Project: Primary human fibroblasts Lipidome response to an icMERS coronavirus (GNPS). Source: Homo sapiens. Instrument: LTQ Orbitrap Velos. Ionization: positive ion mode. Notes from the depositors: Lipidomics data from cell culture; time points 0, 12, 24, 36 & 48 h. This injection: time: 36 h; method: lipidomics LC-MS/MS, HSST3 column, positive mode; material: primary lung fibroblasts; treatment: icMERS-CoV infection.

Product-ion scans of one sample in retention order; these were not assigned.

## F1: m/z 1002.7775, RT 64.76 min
267.1451 33
416.4465 27
550.7045 45
603.7242 62
609.6378 32
616.8542 33
629.7063 48
633.9212 29
642.6035 40
660.7866 389
678.8582 29
695.7537 33
707.7565 30
730.9108 38
777.1934 26
786.9305 29
915.9166 32
926.9948 37
941.5999 34
943.0778 93
943.9907 44
945.0004 64
967.0416 55
971.0228 37
984.3500 119
985.0586 999
986.0176 72
986.9276 31

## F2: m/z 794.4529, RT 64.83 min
184.0727 391
252.2678 110
264.2679 999
282.2783 107
368.3870 22
444.3297 10
602.6190 15
614.6221 23
616.6364 43
632.6309 30

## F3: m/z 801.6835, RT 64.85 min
184.0210 999
184.8537 35
659.8383 12
660.7888 67
741.9122 20
742.8121 18
743.9089 16
758.6375 15
765.9113 14
783.8441 361
784.8683 24

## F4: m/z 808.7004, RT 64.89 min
95.0855 11
109.1010 10
121.1010 10
146.9814 17
184.0729 347
250.2524 33
252.2680 125
264.2681 999
265.2717 29
266.2836 65
278.2835 483
279.2871 14
282.2786 117
292.2991 11
296.2941 54
368.3880 14
382.4036 29
616.6378 17
628.6373 27
630.6535 64
646.6478 35
808.6914 13

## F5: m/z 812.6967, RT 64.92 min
184.0665 583
185.0504 38
207.9916 126
392.4708 38
393.3661 28
449.5141 25
475.4618 30
605.6787 139
627.6681 999
628.7130 32
629.7643 116
630.6832 32
632.7966 56
671.7649 273
714.8083 108
725.6935 200
731.7437 107
752.8063 89
753.6753 539
754.4958 34
755.8798 25
756.8351 62
763.8463 48
777.9629 52
780.8468 54
793.9508 30
794.8970 420
795.8628 28

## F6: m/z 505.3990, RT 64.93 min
109.0713 45
123.0408 47
125.1313 29
137.1413 30
151.0557 88
165.0858 70
179.1464 38
253.1413 43
281.2690 52
293.2679 34
295.3619 47
306.3828 50
351.3714 47
361.3231 61
365.4370 49
379.3586 51
393.4183 55
417.4596 51
421.4193 78
433.4649 83
447.5408 44
449.4679 70
463.4535 35
469.5356 93
473.4119 98
486.7393 104
487.5747 999
496.8024 28

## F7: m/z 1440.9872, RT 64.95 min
517.6073 126
573.9668 137
806.7699 131
816.0100 141
816.8854 273
817.9670 493
818.7461 155
822.0698 167
833.9283 145
865.5273 137
871.6642 114
880.0577 160
1140.5227 139
1156.8896 135
1211.1649 140
1252.4247 127
1270.2983 114
1320.2034 199
1338.2299 239
1347.3053 152
1364.6514 153
1367.4790 131
1381.5009 480
1383.1531 158
1405.3112 185
1422.0020 167
1423.3428 999
1424.9742 125

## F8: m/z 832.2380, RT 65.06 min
147.0651 18
149.0446 325
167.0552 96
184.0730 326
185.0766 34
186.0774 16
207.0318 17
221.0838 383
225.0424 196
239.0943 239
266.9985 38
281.0507 280
285.0092 244
295.1030 21
299.0612 509
326.9646 20
341.0172 141
344.9758 100
355.0692 999
359.0280 271
373.0803 17
400.9839 78
415.0358 236
418.9947 55
429.0880 61
460.9498 18
475.0030 17
489.0553 21

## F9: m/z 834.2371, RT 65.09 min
149.0446 649
167.0551 205
184.0730 735
221.0838 578
222.0843 143
223.0802 128
225.0424 336
239.0943 402
281.0507 389
282.0512 139
283.0482 146
285.0091 367
286.0092 119
287.0062 141
299.0612 648
300.0618 231
301.0584 240
341.0169 158
344.9752 109
355.0694 999
356.0700 502
357.0670 681
359.0280 287
360.0283 141
361.0251 193
415.0356 186
416.0358 118
417.0339 212

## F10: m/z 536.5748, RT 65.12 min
281.1148 170
501.7390 23
503.2126 292
503.8307 15
517.9116 48
519.1504 999
519.7964 84

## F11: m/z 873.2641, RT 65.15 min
138.1548 47
146.9816 150
184.0729 999
185.0756 65
217.7626 48
246.0839 63
330.9217 41
481.3120 47
538.4001 39
548.2059 42
596.8130 40
690.5844 73
749.5547 42
761.5160 91
813.5679 70

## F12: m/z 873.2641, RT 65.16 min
184.0582 49
489.5292 37
588.7961 32
599.7006 88
604.8781 33
617.7490 47
687.7850 292
688.7853 105
690.8334 37
741.7015 36
761.7511 48
785.5317 46
812.7751 212
813.7264 999
814.7766 451
815.9652 48
816.9408 38
817.7423 39
827.5695 40
828.9982 42
830.0500 48
836.9744 86
837.9979 69
840.8406 36
854.0377 53
854.9116 497
855.8802 367
856.5306 65

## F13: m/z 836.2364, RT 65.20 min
149.0443 584
151.0411 162
167.0549 184
184.0726 800
221.0835 428
222.0842 171
223.0799 224
225.0420 257
239.0942 320
241.0904 181
281.0501 240
282.0504 158
283.0477 231
285.0083 235
287.0054 227
299.0609 373
300.0611 259
301.0580 375
355.0686 503
356.0696 539
357.0665 999
358.0671 375
359.0606 281
360.0284 181
361.0251 297
417.0335 201
652.5968 517
776.5893 178

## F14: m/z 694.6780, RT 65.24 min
323.3739 36
354.4247 22
395.3905 16
449.4828 16
563.8177 21
577.7032 17
589.7504 22
606.9119 39
618.8175 80
621.8636 25
631.9061 34
633.8846 19
634.8026 39
635.8026 39
636.7397 384
638.6716 48
639.7156 19
641.8022 16
648.8892 29
658.6590 75
659.7158 135
660.9269 22
662.7203 29
675.8294 170
676.8465 928
677.8003 999
678.6547 23
685.6570 15

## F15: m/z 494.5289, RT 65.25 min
226.1895 32
266.2465 43
270.2550 29
272.3359 140
295.3492 35
300.3236 125
309.3745 64
326.3918 115
327.2812 33
328.3439 36
401.3952 64
402.4570 86
419.4786 78
420.4355 74
421.4232 35
434.4662 65
435.6661 44
439.2313 497
440.3324 37
449.5147 60
451.5352 41
457.5051 49
460.5459 48
462.5144 39
463.7728 61
466.7148 56
476.5406 999
477.5071 158

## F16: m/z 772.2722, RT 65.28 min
124.9994 12
147.0649 32
149.0444 578
167.0550 177
184.0728 680
207.0312 59
209.0110 35
221.0836 999
225.0422 789
227.0214 35
239.0941 634
281.0504 288
285.0088 29
295.1022 336
299.0610 489
309.2773 17
313.1130 64
339.2892 18
341.0179 15
355.0688 124
359.0275 29
369.1207 138

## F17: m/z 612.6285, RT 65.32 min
151.1672 36
191.1507 107
221.1704 51
264.2689 223
281.1906 32
283.2223 51
355.1088 570
356.1352 375
357.1270 999
357.9886 61
371.2798 37
373.2379 66
505.7155 42
524.7224 42
529.7042 56
540.5494 60
541.6802 32
547.7813 66
552.7025 43
554.6483 50
559.7341 77
561.7501 35
568.6677 53
577.7178 80
579.2451 124
593.7880 50
594.7660 514
595.7023 166

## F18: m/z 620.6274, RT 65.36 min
250.2607 95
251.2671 116
252.2621 43
264.2896 58
265.2856 100
266.3186 92
268.2751 11
269.3071 15
280.2850 10
284.2924 23
298.3150 17
323.3350 21
340.4052 16
584.7647 17
588.7311 15
589.7931 22
590.7209 93
592.7473 121
600.8359 18
601.7711 127
602.7281 999
603.7177 42

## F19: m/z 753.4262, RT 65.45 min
263.2640 18
340.0528 260
361.4175 535
362.4049 61
365.3850 23
378.4374 28
390.4120 24
392.3643 234
393.3569 156
612.7363 57
622.8710 88
628.6965 13
629.8533 13
652.9484 14
669.7179 17
693.8546 15
694.7135 20
695.8550 29
696.7147 158
697.7036 182
708.9264 13
709.6547 32
710.8394 18
717.8639 14
734.2258 37
734.9769 149
736.2612 999
737.0966 28

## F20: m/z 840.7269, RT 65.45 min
95.0849 12
123.0803 10
124.9999 28
146.9811 114
184.0727 999
185.0763 49
207.9976 37
260.1677 11
635.6471 13
655.5498 16
656.6243 49
657.6302 299
775.5381 23
781.6232 159
822.7769 12

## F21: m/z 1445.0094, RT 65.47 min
547.6438 170
818.7166 176
820.7745 190
822.7163 175
825.5898 307
843.4974 316
845.9583 180
847.7314 145
848.9973 267
851.6321 400
852.7615 213
853.9706 171
854.5867 197
869.7061 159
870.7195 470
871.6661 326
872.6149 504
873.4493 209
880.7228 195
897.6991 161
898.6549 181
985.9121 131
1044.0641 222
1164.7361 182
1384.6024 162
1400.2375 258
1413.5125 188
1427.4480 999

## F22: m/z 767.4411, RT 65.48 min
184.0167 21
264.2756 23
340.0086 151
375.4382 384
393.4129 999
586.6639 41
587.7688 29
604.7511 16
625.6016 51
626.6555 276
636.8430 30
650.8158 52
655.6160 22
669.6418 31
693.5919 48
707.5406 43
708.6481 27
709.7694 26
710.6575 65
711.6509 285
723.0117 19
723.8047 23
731.7181 14
732.7543 14
735.7830 19
748.8723 136
749.7946 412
750.5514 375

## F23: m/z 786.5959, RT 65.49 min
184.0555 999
313.3129 12
339.3372 19
364.2941 52
392.3694 246
395.4347 67
420.4404 43
423.4678 29
448.4533 117
467.4695 11
474.4431 123
495.5107 12
504.4633 22
522.5118 17
601.6719 48
645.7369 88
669.8186 15
725.9424 33
726.7791 79
727.7007 87
728.8359 25
737.8236 21
740.9849 10
743.7046 12
750.8339 13
767.9044 111
768.8607 292
769.7909 35

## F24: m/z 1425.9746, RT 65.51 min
573.7900 330
574.6428 283
601.6213 284
796.7703 388
799.6687 387
802.6101 314
820.5824 481
822.6559 324
847.6226 329
849.5630 328
850.6825 401
851.7787 804
852.6722 603
865.6063 824
875.8252 308
878.5607 496
879.4829 441
880.5604 309
1095.1362 279
1123.2504 280
1206.1982 382
1348.7561 638
1389.4581 343
1394.4034 563
1407.5897 292
1408.3394 999
1409.3293 573
1417.9846 503

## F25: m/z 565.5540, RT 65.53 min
113.1429 38
127.1414 47
141.1881 68
155.1393 79
183.2246 97
197.2462 80
239.2590 86
253.3009 172
281.3449 436
282.3017 102
291.3174 175
297.3263 183
299.3403 162
309.3537 999
310.3868 120
506.6963 100
507.6505 78
514.7482 40
519.7291 38
523.6633 44
528.7549 39
529.7505 74
532.7036 57
536.7190 632
537.7189 483
546.6666 327
547.6976 676
548.6150 106

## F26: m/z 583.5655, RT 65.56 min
187.1291 24
191.2297 38
229.1609 96
282.3431 63
284.3186 23
298.3591 37
309.3359 22
313.3555 153
443.5431 32
457.4456 22
499.6836 31
508.9903 28
513.6891 30
519.7512 60
523.5059 47
525.5637 59
526.6765 28
527.5016 150
528.5598 25
530.5908 27
537.7230 39
539.6578 28
540.7307 32
547.5908 29
548.6509 146
564.6996 204
565.6713 999
566.6628 227

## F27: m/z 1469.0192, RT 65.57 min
573.6705 280
601.6000 153
609.5197 174
685.9276 172
768.7330 161
816.7874 291
817.6787 213
848.6190 163
851.7748 410
853.6815 208
869.6748 999
871.5302 273
877.7384 361
879.7123 244
893.8091 202
894.7627 356
895.6143 317
897.6472 608
905.6393 163
1035.9569 155
1141.3879 176
1214.9208 161
1405.4127 178
1408.3684 146
1409.8029 220
1437.8707 209
1451.4017 714
1452.2268 194

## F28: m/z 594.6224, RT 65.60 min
95.0854 48
97.1010 40
109.1009 38
111.1166 20
123.1162 23
130.0860 19
155.1175 23
239.2361 421
254.2834 80
267.2674 938
268.2994 16
270.2777 16
272.2936 43
282.3152 26
284.2956 15
295.2987 999
298.3104 20
300.3248 76
309.3251 36
310.3083 154
311.3127 152
323.3300 537
327.3361 63
328.3329 43
328.3635 48
356.3876 29
536.5744 168
576.6050 354

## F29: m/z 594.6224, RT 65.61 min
239.2433 210
267.2962 665
268.3168 55
270.2947 31
272.3193 69
282.3184 24
295.3258 854
296.2594 27
309.3600 212
310.3726 244
311.3360 61
323.3703 537
324.3407 37
325.3992 21
326.3680 24
339.4081 23
480.5754 22
536.6737 683
537.7191 24
548.7899 42
558.9409 20
559.7168 96
560.6954 21
565.8159 56
566.7752 38
575.8018 51
576.7334 999
577.6782 648

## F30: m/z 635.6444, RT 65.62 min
239.2796 13
267.3329 18
268.3001 49
293.3570 16
309.3790 14
313.1782 15
351.4324 26
366.4192 19
523.5369 13
559.7893 14
561.7635 22
562.6157 14
575.6431 54
576.8778 17
577.7156 36
579.6613 59
589.7266 24
592.9675 13
593.7933 25
599.7816 84
600.8920 44
601.8707 14
603.7257 52
605.7656 19
607.8173 26
615.9030 24
617.7181 999
618.6944 234

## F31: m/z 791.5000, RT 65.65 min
184.0545 192
185.0528 64
264.3168 37
322.0256 171
323.1294 42
418.5087 428
435.4521 329
436.5316 999
560.7736 37
605.6849 85
606.7135 110
607.6832 458
612.7626 132
630.8406 36
651.6511 640
668.7463 338
694.8492 30
732.9584 42
733.7339 30
734.7659 29
736.7797 42
749.7792 72
760.8582 35
762.5038 56
773.2509 27
774.0441 176
774.9158 315
775.6003 315

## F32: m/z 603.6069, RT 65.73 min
252.2837 214
253.2551 120
267.2411 41
295.2626 49
309.3013 61
337.3492 80
351.3326 87
365.4003 95
379.4389 100
393.4358 106
407.4383 121
421.4902 129
435.4991 128
449.5113 128
463.5372 143
477.5706 134
491.5247 106
501.5651 45
505.6003 107
519.5948 143
533.7087 81
545.6267 46
547.6359 68
557.7179 40
567.6896 105
584.7130 48
585.6923 999
586.6523 42

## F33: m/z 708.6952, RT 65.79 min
184.0904 108
407.4023 62
409.4155 373
411.4273 183
435.4561 58
437.4554 41
581.5711 40
603.7336 208
620.9003 63
621.8730 195
631.8771 53
632.8188 464
645.8232 105
647.7656 59
648.6482 44
650.6853 999
651.5881 288
652.6857 380
653.6597 48
655.7312 46
661.9471 42
663.6296 212
672.6493 79
673.8107 259
676.7950 56
689.7970 241
690.8090 688
691.7495 857

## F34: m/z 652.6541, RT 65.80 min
368.4363 34
482.6566 34
589.8424 43
606.7939 65
616.8271 85
633.8495 139
634.8474 999
635.7638 108

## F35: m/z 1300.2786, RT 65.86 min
520.3510 272
630.8745 207
636.6381 196
667.7791 394
673.5493 288
679.4429 332
683.6237 311
687.8842 229
695.7002 317
697.6957 196
698.7207 285
700.5696 198
723.6685 259
931.0798 402
944.8945 269
977.8961 394
1026.8621 258
1068.2616 334
1095.3254 201
1136.4568 335
1166.7847 384
1188.1653 238
1226.1628 296
1240.4020 296
1241.3408 359
1269.2592 405
1270.3972 321
1282.3043 999

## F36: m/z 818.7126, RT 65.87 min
184.0225 999
185.0058 202
186.0801 60
633.7566 50
676.7749 14
677.7505 97
758.9443 22
759.8287 17
760.9237 17
782.9036 15
799.9490 21
800.8704 323
801.8884 25

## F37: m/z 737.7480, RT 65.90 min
95.0848 99
96.0784 62
106.9002 88
118.9997 76
184.0726 999
185.0760 331
186.0778 272
217.1212 123
312.8538 74
322.9891 69
402.4471 68
507.0790 74
543.9307 73
619.4734 85
625.4804 161
652.9560 75
681.5375 485
729.4718 73

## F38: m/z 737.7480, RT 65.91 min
184.0949 40
591.6290 45
593.6691 34
596.8970 31
606.8136 33
609.5445 40
611.5720 37
613.6768 59
625.6603 50
632.6978 106
637.7689 31
643.7145 33
650.8064 119
659.8743 36
660.5483 38
661.7830 66
677.5985 89
678.7812 34
679.6764 217
681.6222 590
691.8184 32
701.8301 71
702.6869 320
703.6906 33
709.8877 53
719.7389 999
720.8029 432
729.3716 37

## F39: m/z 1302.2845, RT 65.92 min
461.3360 100
509.4100 149
627.5988 132
667.8281 162
671.9557 100
677.5461 135
691.7709 153
692.6011 176
693.6934 173
694.6310 227
695.6313 365
697.7346 168
698.5324 150
713.7855 191
725.7690 177
726.5842 98
752.7711 107
753.9911 122
970.3202 123
1046.8308 126
1228.3726 99
1243.3245 112
1256.1716 113
1257.4904 117
1258.2491 98
1270.4060 137
1284.2426 999
1285.2747 385

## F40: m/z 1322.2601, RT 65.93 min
633.6646 19
672.7537 999
673.5834 32
687.5967 26
695.3447 36
697.7950 37
708.7104 21
710.6839 45
711.7608 32
713.0457 19
714.6697 25
715.6959 24
739.7200 20
740.8085 27
782.8540 21
1039.2687 20
1108.3475 30
1119.0109 63
1208.4891 21
1221.3002 23
1234.3832 26
1262.4135 54
1264.2126 44
1266.0787 21
1286.3817 21
1290.1766 67
1303.4290 40
1304.3579 163

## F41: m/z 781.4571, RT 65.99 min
340.0382 149
389.4750 425
390.4082 12
392.3483 23
393.4261 15
406.0291 12
407.4910 999
408.2567 22
640.7382 45
650.8563 13
656.6670 16
694.8549 16
721.6532 11
722.7131 22
725.6735 68
746.8547 22
763.2142 55
764.3739 390
765.0981 13

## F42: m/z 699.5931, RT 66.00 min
269.2840 49
357.3298 457
375.3058 145
385.3752 25
411.3788 20
429.3572 999
430.2607 15
447.4029 35
680.5494 30
681.6815 505
682.6087 12

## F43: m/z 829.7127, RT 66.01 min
184.0187 999
184.8204 25
687.7814 18
688.7582 220
770.0304 26
771.9033 14
794.0211 22
797.7921 31
811.1790 47
811.8723 396
812.9105 22

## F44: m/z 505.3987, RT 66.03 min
109.1131 65
123.0964 79
125.0988 62
137.0839 69
151.0815 164
165.1272 85
179.2220 37
193.1736 120
207.2489 39
221.2760 38
235.2434 62
267.3253 89
281.2851 76
295.3546 77
323.3598 110
337.3748 142
351.3730 158
361.4370 63
362.4005 49
379.4459 181
403.4756 61
407.4851 102
433.3583 109
435.5254 90
456.4149 74
473.4463 230
487.5547 999
488.5211 415

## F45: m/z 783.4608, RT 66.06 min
184.0489 145
263.3143 15
279.2664 16
340.0591 134
341.0635 125
342.0319 148
389.4730 400
405.9317 15
407.4700 999
408.4728 657
409.4861 836
470.5280 16
509.4842 17
599.6141 38
600.6599 27
641.7257 25
642.7209 29
684.7744 14
723.5487 277
724.5853 186
726.1691 17
726.8184 27
739.7894 31
747.7867 28
751.9468 14
764.7444 174
765.9054 499
766.5676 534

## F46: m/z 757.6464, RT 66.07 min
184.0768 78
281.1173 47
503.1821 69
505.3167 47
575.6144 26
615.9868 33
616.7436 92
626.8104 60
640.6936 46
641.7585 29
644.7161 90
645.7984 79
657.6554 26
672.8254 101
697.0361 32
697.8390 118
698.7852 109
699.7317 576
701.7756 46
710.9918 37
711.9445 34
712.7556 31
721.8748 55
724.9772 47
725.7621 61
738.8489 173
739.8754 999
740.8356 124

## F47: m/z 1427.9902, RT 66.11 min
425.4345 237
577.7305 771
579.6803 261
601.6350 357
697.5350 369
801.7173 401
823.8750 257
830.7280 243
844.7773 175
845.8866 230
849.5605 240
850.5197 176
851.9146 332
852.6830 623
853.6316 246
877.7455 315
879.9207 279
910.0153 268
977.1630 210
1195.6748 233
1228.0906 186
1268.2002 237
1356.4608 272
1368.2240 405
1396.2653 424
1409.9059 728
1410.5408 999
1411.5660 212

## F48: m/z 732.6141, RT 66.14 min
97.1010 13
102.9846 101
111.1165 12
120.9951 417
124.9995 23
184.0727 999
193.0157 74

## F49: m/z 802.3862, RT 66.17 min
184.0501 999
185.0177 47
533.5880 12
603.8407 16
614.0101 13
660.8043 16
661.7534 528
685.8788 15
699.7426 17
714.1163 17
724.7109 12
727.9071 12
741.8954 36
742.8834 47
743.8423 18
744.8478 24
746.0663 19
746.7653 15
757.0194 21
759.7687 35
765.9547 22
766.9806 13
767.7573 14
769.9755 15
771.0106 12
783.9316 265
784.8651 233
785.8097 23

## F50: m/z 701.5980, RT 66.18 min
270.3158 30
357.2841 299
358.2941 398
359.2834 319
375.3005 98
376.3126 120
377.3050 98
385.4094 20
412.4551 14
429.3342 475
430.3424 934
431.3479 787
432.4771 24
447.2020 14
449.2828 19
627.8358 16
640.7875 14
641.7335 34
642.8430 25
643.7774 39
645.6473 19
664.7498 14
669.7975 24
673.8222 17
681.8571 56
682.7672 692
683.7197 999
684.9124 23

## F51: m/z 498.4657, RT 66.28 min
268.2996 5
269.3026 6
297.3339 5
479.5378 7
498.4654 999
